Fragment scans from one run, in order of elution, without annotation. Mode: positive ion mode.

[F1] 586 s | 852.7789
# | m/z | 相対強度
:-: | :-: | :-:
1 | 184.072 | 4
2 | 264.267 | 24
3 | 519.436 | 6
4 | 530.532 | 23
5 | 547.464 | 4
6 | 548.545 | 8
7 | 573.487 | 13
8 | 575.506 | 13
9 | 601.513 | 4
10 | 603.535 | 21
11 | 816.708 | 8
12 | 823.670 | 7
13 | 834.769 | 93
14 | 835.684 | 4
15 | 840.579 | 7
16 | 840.625 | 6
17 | 840.709 | 100
18 | 852.778 | 64

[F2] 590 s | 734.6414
# | m/z | 相対強度
:-: | :-: | :-:
1 | 184.073 | 2
2 | 343.223 | 10
3 | 369.352 | 4
4 | 429.373 | 1
5 | 711.567 | 100
6 | 711.637 | 1
7 | 734.642 | 42

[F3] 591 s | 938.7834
# | m/z | 相対強度
:-: | :-: | :-:
1 | 547.470 | 9
2 | 571.471 | 6
3 | 573.486 | 3
4 | 575.500 | 13
5 | 577.517 | 8
6 | 595.468 | 2
7 | 601.518 | 2
8 | 617.512 | 7
9 | 621.487 | 4
10 | 623.501 | 6
11 | 625.517 | 4
12 | 639.497 | 2
13 | 647.500 | 2
14 | 665.510 | 2
15 | 875.707 | 4
16 | 892.736 | 40
17 | 921.755 | 5
18 | 938.782 | 100

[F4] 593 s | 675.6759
# | m/z | 相対強度
:-: | :-: | :-:
1 | 163.147 | 2
2 | 165.091 | 2
3 | 193.081 | 3
4 | 207.129 | 2
5 | 289.285 | 2
6 | 303.306 | 3
7 | 307.299 | 5
8 | 321.316 | 7
9 | 338.342 | 37
10 | 360.351 | 10
11 | 369.352 | 6
12 | 417.375 | 6
13 | 427.355 | 3
14 | 445.366 | 37
15 | 616.172 | 10
16 | 640.632 | 47
17 | 658.649 | 100
18 | 675.669 | 18

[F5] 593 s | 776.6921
# | m/z | 相対強度
:-: | :-: | :-:
1 | 88.113 | 25
2 | 184.075 | 7
3 | 287.271 | 5
4 | 321.242 | 4
5 | 367.333 | 4
6 | 369.350 | 51
7 | 369.380 | 3
8 | 385.340 | 4
9 | 658.645 | 3
10 | 671.564 | 4
11 | 689.582 | 15
12 | 706.613 | 22
13 | 716.453 | 11
14 | 747.507 | 6
15 | 747.544 | 11
16 | 747.635 | 100
17 | 747.743 | 11
18 | 776.686 | 70

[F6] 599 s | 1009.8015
# | m/z | 相対強度
:-: | :-: | :-:
1 | 59.062 | 4
2 | 429.371 | 2
3 | 623.502 | 4
4 | 670.567 | 3
5 | 849.689 | 2
6 | 851.690 | 3
7 | 874.705 | 3
8 | 899.701 | 6
9 | 904.733 | 2
10 | 924.718 | 5
11 | 949.724 | 100
12 | 951.730 | 18
13 | 959.665 | 10
14 | 959.780 | 63
15 | 959.865 | 3
16 | 964.733 | 3
17 | 992.759 | 3
18 | 1009.793 | 86

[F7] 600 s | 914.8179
# | m/z | 相対強度
:-: | :-: | :-:
1 | 88.113 | 18
2 | 264.267 | 1
3 | 575.503 | 4
4 | 575.700 | 1
5 | 577.517 | 23
6 | 599.501 | 1
7 | 601.518 | 6
8 | 603.535 | 9
9 | 615.499 | 2
10 | 641.513 | 1
11 | 849.694 | 6
12 | 871.734 | 3
13 | 879.727 | 1
14 | 885.668 | 8
15 | 885.762 | 6
16 | 888.773 | 24
17 | 897.756 | 2
18 | 914.808 | 100

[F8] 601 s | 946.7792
# | m/z | 相対強度
:-: | :-: | :-:
1 | 203.179 | 1
2 | 269.226 | 1
3 | 287.236 | 1
4 | 337.273 | 2
5 | 338.277 | 1
6 | 600.506 | 1
7 | 601.510 | 1
8 | 623.502 | 4
9 | 624.506 | 12
10 | 625.510 | 13
11 | 626.522 | 1
12 | 627.525 | 1
13 | 648.506 | 1
14 | 649.510 | 2
15 | 929.750 | 6
16 | 938.786 | 1
17 | 943.734 | 1
18 | 946.774 | 100

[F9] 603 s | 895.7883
# | m/z | 相対強度
:-: | :-: | :-:
1 | 337.274 | 7
2 | 547.471 | 13
3 | 548.475 | 21
4 | 549.487 | 12
5 | 550.490 | 20
6 | 573.487 | 81
7 | 574.491 | 100
8 | 575.503 | 23
9 | 576.506 | 37
10 | 596.475 | 8
11 | 597.487 | 12
12 | 598.491 | 24
13 | 599.502 | 25
14 | 600.505 | 9
15 | 622.490 | 15
16 | 623.503 | 15
17 | 624.507 | 37
18 | 878.730 | 59

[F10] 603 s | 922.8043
# | m/z | 相対強度
:-: | :-: | :-:
1 | 287.236 | 6
2 | 337.274 | 9
3 | 338.277 | 9
4 | 573.488 | 6
5 | 574.491 | 12
6 | 575.495 | 7
7 | 599.502 | 31
8 | 600.507 | 97
9 | 601.511 | 100
10 | 602.522 | 13
11 | 603.524 | 12
12 | 622.490 | 6
13 | 623.500 | 20
14 | 624.506 | 46
15 | 625.510 | 53
16 | 895.758 | 13
17 | 905.750 | 74
18 | 919.817 | 7

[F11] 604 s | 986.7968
# | m/z | 相対強度
:-: | :-: | :-:
1 | 59.062 | 4
2 | 337.274 | 3
3 | 338.275 | 3
4 | 574.489 | 4
5 | 599.503 | 11
6 | 600.507 | 32
7 | 601.509 | 35
8 | 602.517 | 5
9 | 603.525 | 5
10 | 623.498 | 7
11 | 624.506 | 17
12 | 625.509 | 20
13 | 901.723 | 22
14 | 904.733 | 3
15 | 905.750 | 16
16 | 922.774 | 96
17 | 926.727 | 4
18 | 986.798 | 100

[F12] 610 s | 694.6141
# | m/z | 相対強度
:-: | :-: | :-:
1 | 153.092 | 5
2 | 191.107 | 3
3 | 191.179 | 5
4 | 205.123 | 4
5 | 205.196 | 3
6 | 219.137 | 4
7 | 247.240 | 3
8 | 265.254 | 3
9 | 407.255 | 3
10 | 417.333 | 7
11 | 431.352 | 4
12 | 457.368 | 10
13 | 471.377 | 3
14 | 485.400 | 3
15 | 577.690 | 3
16 | 579.532 | 100
17 | 677.585 | 18
18 | 694.611 | 77

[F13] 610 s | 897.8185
# | m/z | 相対強度
:-: | :-: | :-:
1 | 269.227 | 6
2 | 287.238 | 10
3 | 339.291 | 6
4 | 574.493 | 9
5 | 575.504 | 69
6 | 576.507 | 100
7 | 597.489 | 14
8 | 598.493 | 28
9 | 599.505 | 14
10 | 600.508 | 27
11 | 601.520 | 10
12 | 602.523 | 18
13 | 623.504 | 7
14 | 624.509 | 18
15 | 625.520 | 11
16 | 626.524 | 27
17 | 862.739 | 6
18 | 880.749 | 55

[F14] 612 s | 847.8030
# | m/z | 相対強度
:-: | :-: | :-:
1 | 237.221 | 2
2 | 263.237 | 4
3 | 547.472 | 37
4 | 548.475 | 56
5 | 549.487 | 44
6 | 550.490 | 64
7 | 573.488 | 37
8 | 574.491 | 67
9 | 575.502 | 64
10 | 576.505 | 100
11 | 577.518 | 2
12 | 578.522 | 3
13 | 601.520 | 17
14 | 602.523 | 40
15 | 604.537 | 3
16 | 812.721 | 3
17 | 830.732 | 24
18 | 845.041 | 5

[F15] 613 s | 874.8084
# | m/z | 相対強度
:-: | :-: | :-:
1 | 263.236 | 3
2 | 264.240 | 2
3 | 265.251 | 2
4 | 339.287 | 2
5 | 573.487 | 31
6 | 574.492 | 57
7 | 575.497 | 100
8 | 576.507 | 61
9 | 577.510 | 61
10 | 599.503 | 5
11 | 600.508 | 9
12 | 601.516 | 43
13 | 602.524 | 61
14 | 603.527 | 71
15 | 839.741 | 4
16 | 855.739 | 2
17 | 857.752 | 35
18 | 871.971 | 4

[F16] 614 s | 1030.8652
# | m/z | 相対強度
:-: | :-: | :-:
1 | 102.127 | 12
2 | 601.516 | 6
3 | 839.460 | 3
4 | 857.481 | 4
5 | 902.731 | 5
6 | 927.699 | 18
7 | 927.735 | 4
8 | 929.751 | 3
9 | 935.562 | 4
10 | 951.741 | 100
11 | 951.815 | 18
12 | 953.573 | 14
13 | 965.604 | 3
14 | 987.700 | 17
15 | 987.812 | 92
16 | 987.983 | 3
17 | 1012.956 | 3
18 | 1030.880 | 50

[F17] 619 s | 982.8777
# | m/z | 相対強度
:-: | :-: | :-:
1 | 60.082 | 1
2 | 102.128 | 31
3 | 939.770 | 1
4 | 956.769 | 13
5 | 956.856 | 11
6 | 965.731 | 1
7 | 982.880 | 100

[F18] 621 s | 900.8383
# | m/z | 相対強度
:-: | :-: | :-:
1 | 339.289 | 5
2 | 575.502 | 9
3 | 576.507 | 14
4 | 577.511 | 15
5 | 599.503 | 25
6 | 600.508 | 57
7 | 601.514 | 100
8 | 602.523 | 58
9 | 603.528 | 84
10 | 604.539 | 24
11 | 605.542 | 26
12 | 626.523 | 8
13 | 627.528 | 13
14 | 628.538 | 5
15 | 629.542 | 6
16 | 865.758 | 8
17 | 883.767 | 68
18 | 897.904 | 5

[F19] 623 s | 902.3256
# | m/z | 相対強度
:-: | :-: | :-:
1 | 561.485 | 29
2 | 563.503 | 27
3 | 575.501 | 29
4 | 577.516 | 16
5 | 578.519 | 14
6 | 579.526 | 17
7 | 580.526 | 13
8 | 587.502 | 18
9 | 589.518 | 11
10 | 597.863 | 51
11 | 601.517 | 18
12 | 602.515 | 8
13 | 603.529 | 9
14 | 613.890 | 25
15 | 628.528 | 6
16 | 860.767 | 80
17 | 884.766 | 8
18 | 902.325 | 100

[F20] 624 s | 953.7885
# | m/z | 相対強度
:-: | :-: | :-:
1 | 601.519 | 6
2 | 602.520 | 15
3 | 603.527 | 28
4 | 604.525 | 15
5 | 625.518 | 4
6 | 649.514 | 6
7 | 652.538 | 11
8 | 653.540 | 22
9 | 654.545 | 24
10 | 655.555 | 15
11 | 656.562 | 13
12 | 671.500 | 6
13 | 936.801 | 49
14 | 939.809 | 100
15 | 950.720 | 4
16 | 950.776 | 6

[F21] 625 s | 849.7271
# | m/z | 相対強度
:-: | :-: | :-:
1 | 237.220 | 1
2 | 239.236 | 2
3 | 265.252 | 2
4 | 313.273 | 1
5 | 548.471 | 1
6 | 549.487 | 54
7 | 550.490 | 80
8 | 551.502 | 15
9 | 552.507 | 26
10 | 574.664 | 1
11 | 575.502 | 63
12 | 576.505 | 100
13 | 577.517 | 43
14 | 578.520 | 72
15 | 603.534 | 10
16 | 604.538 | 25
17 | 832.747 | 8
18 | 847.051 | 4

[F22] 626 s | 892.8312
# | m/z | 相対強度
:-: | :-: | :-:
1 | 88.113 | 4
2 | 575.501 | 2
3 | 576.497 | 2
4 | 577.517 | 2
5 | 588.513 | 3
6 | 590.517 | 3
7 | 592.528 | 2
8 | 602.536 | 3
9 | 845.670 | 4
10 | 857.696 | 2
11 | 857.722 | 2
12 | 869.841 | 2
13 | 871.840 | 3
14 | 871.861 | 2
15 | 875.721 | 3
16 | 887.789 | 13
17 | 889.795 | 100
18 | 892.825 | 30

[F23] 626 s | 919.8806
# | m/z | 相対強度
:-: | :-: | :-:
1 | 88.113 | 9
2 | 612.887 | 3
3 | 613.892 | 43
4 | 614.896 | 100
5 | 615.899 | 56
6 | 616.896 | 2
7 | 889.798 | 2
8 | 892.816 | 2

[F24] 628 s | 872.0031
# | m/z | 相対強度
:-: | :-: | :-:
1 | 147.118 | 2
2 | 161.133 | 3
3 | 233.228 | 2
4 | 243.215 | 2
5 | 255.211 | 5
6 | 257.224 | 5
7 | 271.244 | 2
8 | 273.263 | 1
9 | 283.242 | 3
10 | 297.258 | 4
11 | 311.274 | 6
12 | 381.351 | 100
13 | 383.363 | 4
14 | 549.476 | 2
15 | 551.510 | 2
16 | 575.503 | 31
17 | 599.510 | 2
18 | 726.621 | 30

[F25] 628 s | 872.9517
# | m/z | 相対強度
:-: | :-: | :-:
1 | 203.179 | 6
2 | 243.214 | 2
3 | 297.255 | 3
4 | 381.351 | 77
5 | 551.503 | 30
6 | 571.462 | 3
7 | 573.486 | 35
8 | 575.502 | 100
9 | 577.515 | 20
10 | 599.503 | 41
11 | 601.517 | 36
12 | 603.544 | 8
13 | 605.551 | 6
14 | 726.616 | 30
15 | 785.594 | 6
16 | 786.600 | 10
17 | 837.721 | 4
18 | 855.735 | 13

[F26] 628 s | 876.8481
# | m/z | 相対強度
:-: | :-: | :-:
1 | 263.237 | 3
2 | 264.240 | 2
3 | 265.251 | 2
4 | 266.256 | 2
5 | 339.290 | 2
6 | 575.505 | 36
7 | 576.507 | 92
8 | 577.511 | 100
9 | 578.522 | 61
10 | 579.526 | 61
11 | 601.521 | 22
12 | 602.523 | 72
13 | 603.526 | 85
14 | 604.540 | 29
15 | 605.542 | 33
16 | 841.758 | 3
17 | 859.768 | 27
18 | 873.978 | 6

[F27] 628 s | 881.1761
# | m/z | 相対強度
:-: | :-: | :-:
1 | 265.252 | 3
2 | 266.256 | 2
3 | 575.503 | 27
4 | 576.507 | 81
5 | 577.512 | 100
6 | 578.522 | 55
7 | 579.526 | 61
8 | 597.479 | 2
9 | 598.486 | 5
10 | 600.504 | 3
11 | 601.519 | 18
12 | 602.520 | 60
13 | 603.527 | 76
14 | 604.538 | 21
15 | 605.541 | 25
16 | 624.505 | 5
17 | 859.766 | 6
18 | 876.793 | 7

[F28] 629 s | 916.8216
# | m/z | 相対強度
:-: | :-: | :-:
1 | 610.872 | 1
2 | 611.880 | 20
3 | 612.886 | 100
4 | 613.893 | 56
5 | 614.895 | 5
6 | 880.745 | 3
7 | 881.747 | 3
8 | 914.408 | 1
9 | 916.822 | 10

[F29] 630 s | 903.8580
# | m/z | 相対強度
:-: | :-: | :-:
1 | 265.253 | 2
2 | 339.289 | 2
3 | 577.516 | 3
4 | 578.519 | 2
5 | 599.500 | 2
6 | 601.517 | 40
7 | 602.523 | 36
8 | 603.528 | 100
9 | 604.532 | 68
10 | 605.542 | 30
11 | 606.544 | 24
12 | 627.535 | 3
13 | 629.542 | 2
14 | 630.547 | 2
15 | 868.775 | 2
16 | 883.773 | 2
17 | 886.785 | 18
18 | 900.912 | 2

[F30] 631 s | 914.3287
# | m/z | 相対強度
:-: | :-: | :-:
1 | 592.537 | 1
2 | 601.516 | 1
3 | 602.521 | 4
4 | 603.526 | 8
5 | 604.531 | 9
6 | 605.540 | 4
7 | 606.544 | 3
8 | 608.860 | 2
9 | 609.867 | 24
10 | 610.873 | 27
11 | 611.880 | 20
12 | 612.886 | 12
13 | 613.890 | 4
14 | 614.893 | 1
15 | 886.787 | 1
16 | 903.814 | 6
17 | 914.329 | 100

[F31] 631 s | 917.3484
# | m/z | 相対強度
:-: | :-: | :-:
1 | 609.867 | 1
2 | 610.872 | 2
3 | 611.879 | 6
4 | 612.886 | 65
5 | 613.893 | 37
6 | 614.895 | 3
7 | 914.324 | 4
8 | 917.346 | 100

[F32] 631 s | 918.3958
# | m/z | 相対強度
:-: | :-: | :-:
1 | 611.880 | 1
2 | 612.887 | 14
3 | 613.892 | 100
4 | 614.898 | 10

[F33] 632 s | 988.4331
# | m/z | 相対強度
:-: | :-: | :-:
1 | 88.113 | 16
2 | 89.116 | 1
3 | 613.895 | 6
4 | 640.544 | 1
5 | 641.536 | 1
6 | 906.758 | 2
7 | 918.355 | 3
8 | 941.827 | 63
9 | 941.912 | 1
10 | 942.365 | 1
11 | 988.431 | 100

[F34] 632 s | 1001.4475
# | m/z | 相対強度
:-: | :-: | :-:
1 | 102.128 | 11
2 | 626.536 | 2
3 | 651.522 | 1
4 | 653.560 | 2
5 | 654.551 | 2
6 | 656.577 | 2
7 | 679.555 | 2
8 | 680.562 | 2
9 | 905.758 | 2
10 | 906.743 | 3
11 | 906.778 | 2
12 | 918.312 | 1
13 | 941.826 | 15
14 | 984.812 | 3
15 | 988.429 | 100
16 | 988.845 | 6
17 | 988.894 | 3
18 | 1001.439 | 41

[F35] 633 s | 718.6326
# | m/z | 相対強度
:-: | :-: | :-:
1 | 135.116 | 3
2 | 147.116 | 3
3 | 148.120 | 3
4 | 162.136 | 4
5 | 234.226 | 3
6 | 259.236 | 3
7 | 260.248 | 4
8 | 283.245 | 3
9 | 297.259 | 3
10 | 369.351 | 16
11 | 370.355 | 70
12 | 371.359 | 100
13 | 372.362 | 63
14 | 373.364 | 19
15 | 381.351 | 51
16 | 701.615 | 3
17 | 702.623 | 5
18 | 718.634 | 93

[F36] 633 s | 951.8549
# | m/z | 相対強度
:-: | :-: | :-:
1 | 313.253 | 6
2 | 314.256 | 3
3 | 339.289 | 6
4 | 603.536 | 61
5 | 604.540 | 100
6 | 605.550 | 8
7 | 606.554 | 12
8 | 626.523 | 3
9 | 627.535 | 6
10 | 628.539 | 11
11 | 629.550 | 3
12 | 630.554 | 6
13 | 650.524 | 5
14 | 651.536 | 19
15 | 652.539 | 44
16 | 905.758 | 19
17 | 934.796 | 28
18 | 948.766 | 3

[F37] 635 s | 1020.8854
# | m/z | 相対強度
:-: | :-: | :-:
1 | 88.112 | 17
2 | 603.532 | 2
3 | 629.556 | 2
4 | 959.785 | 1
5 | 976.828 | 27
6 | 984.721 | 1
7 | 984.777 | 16
8 | 984.855 | 11
9 | 984.898 | 55
10 | 985.399 | 1
11 | 985.691 | 1
12 | 985.733 | 2
13 | 985.773 | 4
14 | 985.895 | 50
15 | 1003.751 | 6
16 | 1020.892 | 100

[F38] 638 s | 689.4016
# | m/z | 相対強度
:-: | :-: | :-:
1 | 121.100 | 1
2 | 135.114 | 1
3 | 147.114 | 2
4 | 149.131 | 1
5 | 161.131 | 3
6 | 189.163 | 3
7 | 243.209 | 1
8 | 245.222 | 2
9 | 306.258 | 1
10 | 317.248 | 1
11 | 367.294 | 2
12 | 369.351 | 100
13 | 370.337 | 1
14 | 385.315 | 2
15 | 397.307 | 1
16 | 493.466 | 4
17 | 646.305 | 3
18 | 673.589 | 85

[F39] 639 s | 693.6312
# | m/z | 相対強度
:-: | :-: | :-:
1 | 135.116 | 3
2 | 147.116 | 5
3 | 148.119 | 2
4 | 161.131 | 5
5 | 162.134 | 2
6 | 175.147 | 2
7 | 233.224 | 2
8 | 243.210 | 3
9 | 244.213 | 2
10 | 259.239 | 3
11 | 260.244 | 2
12 | 287.272 | 2
13 | 288.275 | 2
14 | 369.351 | 44
15 | 370.354 | 100
16 | 371.358 | 69
17 | 372.361 | 28
18 | 693.625 | 32

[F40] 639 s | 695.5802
# | m/z | 相対強度
:-: | :-: | :-:
1 | 148.120 | 1
2 | 161.132 | 1
3 | 175.147 | 1
4 | 217.191 | 1
5 | 243.211 | 1
6 | 244.215 | 1
7 | 260.245 | 1
8 | 288.271 | 1
9 | 327.228 | 5
10 | 369.348 | 5
11 | 370.354 | 19
12 | 371.356 | 22
13 | 372.360 | 9
14 | 373.367 | 1
15 | 580.535 | 3
16 | 676.604 | 1
17 | 693.625 | 8
18 | 695.572 | 100

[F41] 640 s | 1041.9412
# | m/z | 相対強度
:-: | :-: | :-:
1 | 339.286 | 4
2 | 369.351 | 20
3 | 577.516 | 18
4 | 603.533 | 17
5 | 625.517 | 8
6 | 627.533 | 3
7 | 629.550 | 7
8 | 631.566 | 29
9 | 651.533 | 4
10 | 653.546 | 36
11 | 655.561 | 2
12 | 673.582 | 4
13 | 679.562 | 9
14 | 917.795 | 2
15 | 935.804 | 18
16 | 952.830 | 100
17 | 953.833 | 2
18 | 1041.933 | 44

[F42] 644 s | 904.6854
# | m/z | 相対強度
:-: | :-: | :-:
1 | 265.251 | 1
2 | 577.515 | 2
3 | 578.523 | 3
4 | 579.525 | 3
5 | 601.520 | 3
6 | 602.523 | 10
7 | 603.533 | 37
8 | 604.539 | 90
9 | 605.543 | 100
10 | 606.555 | 8
11 | 607.557 | 10
12 | 630.556 | 3
13 | 631.559 | 3
14 | 881.755 | 7
15 | 887.798 | 9
16 | 901.922 | 2

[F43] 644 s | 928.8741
# | m/z | 相対強度
:-: | :-: | :-:
1 | 263.236 | 1
2 | 265.253 | 1
3 | 291.266 | 1
4 | 339.289 | 4
5 | 577.520 | 6
6 | 599.504 | 2
7 | 601.520 | 41
8 | 603.535 | 57
9 | 605.548 | 7
10 | 627.535 | 8
11 | 629.550 | 100
12 | 631.567 | 39
13 | 655.567 | 6
14 | 893.797 | 3
15 | 907.774 | 19
16 | 911.807 | 24
17 | 925.857 | 2

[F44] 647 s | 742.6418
# | m/z | 相対強度
:-: | :-: | :-:
1 | 135.116 | 1
2 | 147.116 | 1
3 | 161.132 | 2
4 | 175.146 | 1
5 | 243.210 | 1
6 | 257.227 | 1
7 | 303.229 | 3
8 | 369.350 | 5
9 | 395.367 | 1
10 | 397.383 | 81
11 | 671.573 | 100
12 | 742.649 | 29

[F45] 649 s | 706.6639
# | m/z | 相対強度
:-: | :-: | :-:
1 | 135.115 | 3
2 | 147.115 | 4
3 | 149.132 | 2
4 | 161.131 | 4
5 | 175.147 | 3
6 | 189.163 | 2
7 | 215.178 | 2
8 | 243.209 | 3
9 | 257.227 | 2
10 | 259.240 | 2
11 | 273.256 | 2
12 | 287.272 | 2
13 | 369.351 | 46
14 | 383.366 | 39
15 | 384.369 | 100
16 | 385.373 | 63
17 | 689.617 | 4
18 | 692.636 | 2

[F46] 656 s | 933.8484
# | m/z | 相対強度
:-: | :-: | :-:
1 | 265.251 | 2
2 | 601.520 | 10
3 | 603.536 | 55
4 | 604.538 | 5
5 | 605.547 | 15
6 | 606.549 | 6
7 | 607.559 | 1
8 | 629.551 | 15
9 | 631.568 | 100
10 | 632.569 | 8
11 | 633.578 | 27
12 | 634.577 | 12
13 | 635.585 | 2
14 | 636.589 | 1
15 | 657.583 | 2
16 | 913.826 | 4
17 | 916.835 | 2
18 | 930.850 | 26

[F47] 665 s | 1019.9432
# | m/z | 相対強度
:-: | :-: | :-:
1 | 147.116 | 1
2 | 161.131 | 1
3 | 243.211 | 1
4 | 369.352 | 55
5 | 561.521 | 1
6 | 563.542 | 1
7 | 565.555 | 15
8 | 575.503 | 3
9 | 589.555 | 10
10 | 603.535 | 1
11 | 649.590 | 1
12 | 651.605 | 2
13 | 731.667 | 1
14 | 737.699 | 4
15 | 845.796 | 1
16 | 862.822 | 10
17 | 937.822 | 1
18 | 1019.952 | 100

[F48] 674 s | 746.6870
# | m/z | 相対強度
:-: | :-: | :-:
1 | 147.116 | 2
2 | 149.129 | 2
3 | 161.132 | 3
4 | 165.160 | 2
5 | 184.071 | 3
6 | 243.209 | 2
7 | 287.277 | 2
8 | 305.251 | 2
9 | 368.895 | 2
10 | 369.351 | 100
11 | 383.367 | 28
12 | 666.617 | 2
13 | 682.635 | 3
14 | 682.654 | 8
15 | 687.470 | 3
16 | 687.602 | 58
17 | 689.533 | 3
18 | 746.680 | 47

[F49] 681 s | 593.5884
# | m/z | 相対強度
:-: | :-: | :-:
1 | 57.035 | 1
2 | 143.016 | 8
3 | 161.030 | 1
4 | 169.196 | 1
5 | 247.268 | 1
6 | 277.215 | 1
7 | 329.217 | 28
8 | 347.226 | 2
9 | 397.380 | 14
10 | 413.292 | 4
11 | 515.363 | 6
12 | 515.412 | 63
13 | 516.233 | 1
14 | 517.106 | 1
15 | 532.396 | 9
16 | 532.440 | 17
17 | 532.466 | 1
18 | 593.587 | 100

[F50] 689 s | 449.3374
# | m/z | 相対強度
:-: | :-: | :-:
1 | 59.062 | 20
2 | 121.028 | 2
3 | 149.022 | 100
4 | 167.033 | 4
5 | 191.068 | 1
6 | 209.081 | 2
7 | 279.154 | 5
8 | 391.281 | 16

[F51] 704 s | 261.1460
# | m/z | 相対強度
:-: | :-: | :-:
1 | 98.974 | 100
2 | 99.979 | 57
3 | 117.989 | 14
4 | 135.999 | 29
5 | 140.002 | 89
6 | 156.985 | 31
7 | 158.008 | 16
8 | 159.003 | 32
9 | 159.009 | 48
10 | 174.110 | 17
11 | 175.995 | 33
12 | 176.021 | 33
13 | 178.038 | 67

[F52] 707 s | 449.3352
# | m/z | 相対強度
:-: | :-: | :-:
1 | 59.062 | 100
2 | 88.111 | 2
3 | 324.864 | 1
4 | 350.339 | 2
5 | 362.225 | 1
6 | 365.020 | 2
7 | 366.174 | 1
8 | 366.216 | 3
9 | 367.284 | 1
10 | 368.310 | 1
11 | 388.986 | 1
12 | 389.210 | 1
13 | 390.198 | 1
14 | 406.942 | 1
15 | 407.337 | 1
16 | 431.320 | 1

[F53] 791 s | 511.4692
# | m/z | 相対強度
:-: | :-: | :-:
1 | 88.112 | 16
2 | 102.129 | 7
3 | 424.264 | 10
4 | 429.241 | 100
5 | 470.316 | 7

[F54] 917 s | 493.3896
# | m/z | 相対強度
:-: | :-: | :-:
1 | 60.082 | 3
2 | 102.128 | 100
3 | 103.131 | 27
4 | 307.109 | 1
5 | 308.113 | 2
6 | 326.217 | 1
7 | 363.172 | 1
8 | 364.175 | 5
9 | 420.236 | 4
10 | 476.300 | 8

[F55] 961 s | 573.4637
# | m/z | 相対強度
:-: | :-: | :-:
1 | 59.062 | 27
2 | 182.188 | 2
3 | 384.324 | 3
4 | 413.268 | 2
5 | 415.271 | 4
6 | 427.104 | 1
7 | 471.194 | 2
8 | 513.185 | 1
9 | 513.240 | 1
10 | 513.279 | 1
11 | 538.489 | 3
12 | 556.376 | 2
13 | 573.463 | 100

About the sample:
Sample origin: Mus musculus
Material: plasma
Treatment: maternal control diet, no BPA
Time: 10 months
Study: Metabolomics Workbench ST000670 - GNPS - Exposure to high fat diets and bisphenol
